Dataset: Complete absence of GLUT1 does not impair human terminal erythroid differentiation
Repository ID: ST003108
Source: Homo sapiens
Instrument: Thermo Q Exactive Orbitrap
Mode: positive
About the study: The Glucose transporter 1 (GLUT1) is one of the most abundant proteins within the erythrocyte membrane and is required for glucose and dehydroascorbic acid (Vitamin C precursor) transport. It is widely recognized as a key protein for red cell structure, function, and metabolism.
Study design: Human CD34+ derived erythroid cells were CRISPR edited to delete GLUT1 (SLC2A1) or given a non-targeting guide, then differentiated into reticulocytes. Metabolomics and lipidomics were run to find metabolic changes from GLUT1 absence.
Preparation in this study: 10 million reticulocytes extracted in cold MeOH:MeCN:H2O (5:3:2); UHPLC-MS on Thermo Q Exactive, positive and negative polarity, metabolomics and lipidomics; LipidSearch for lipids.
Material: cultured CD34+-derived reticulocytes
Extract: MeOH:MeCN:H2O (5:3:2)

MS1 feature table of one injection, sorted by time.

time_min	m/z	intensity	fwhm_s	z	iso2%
3.56	385.346	7.5e3	3	-	-
3.56	257.168	6.7e3	5	-	-
3.56	383.330	6.0e3	3	-	-
3.56	797.547	5.9e3	3	-	-
3.56	852.552	5.7e3	5	-	-
3.56	730.571	5.6e3	7	-	-
3.57	110.522	5.9e3	4	-	-
3.57	111.056	2.2e4	15	-	-
3.57	170.154	8.8e3	19	-	-
3.57	168.113	8.6e3	7	-	-
3.57	815.690	7.0e3	4	-	-
3.57	206.103	6.7e3	17	-	-
3.58	483.365	1.5e4	3	-	-
3.58	838.505	1.1e4	25	-	-
3.58	387.325	1.1e4	2	-	-
3.58	842.522	6.8e3	7	-	-
3.58	73.029	6.0e3	6	-	-
3.59	391.284	2.2e5	3	1	-
3.59	436.341	1.8e5	3	1	-
3.59	149.023	1.1e5	4	1	-
3.59	84.056	3.2e4	14	-	-
3.59	429.240	3.1e4	3	1	-
3.59	803.541	2.4e4	2	-	-
3.59	279.159	2.2e4	4	-	-
3.60	175.098	3.1e4	22	-	-
3.60	439.339	1.7e4	3	-	-
3.60	340.357	1.3e4	4	-	-
3.60	191.093	9.9e3	29	-	-
3.60	110.084	8.2e3	23	-	-
3.60	757.620	5.4e3	4	-	-
3.61	98.061	8.0e3	27	-	-
3.62	393.297	1.4e5	4	1	-
3.62	371.315	3.8e4	4	1	-
3.62	135.066	2.3e4	31	-	-
3.62	200.093	1.7e4	29	-	-
3.62	366.373	1.5e4	4	-	-
3.62	173.082	8.6e3	24	-	-
3.62	171.099	7.3e3	29	-	-
3.63	416.373	3.4e4	3	-	-
3.63	518.375	2.6e4	3	1	-
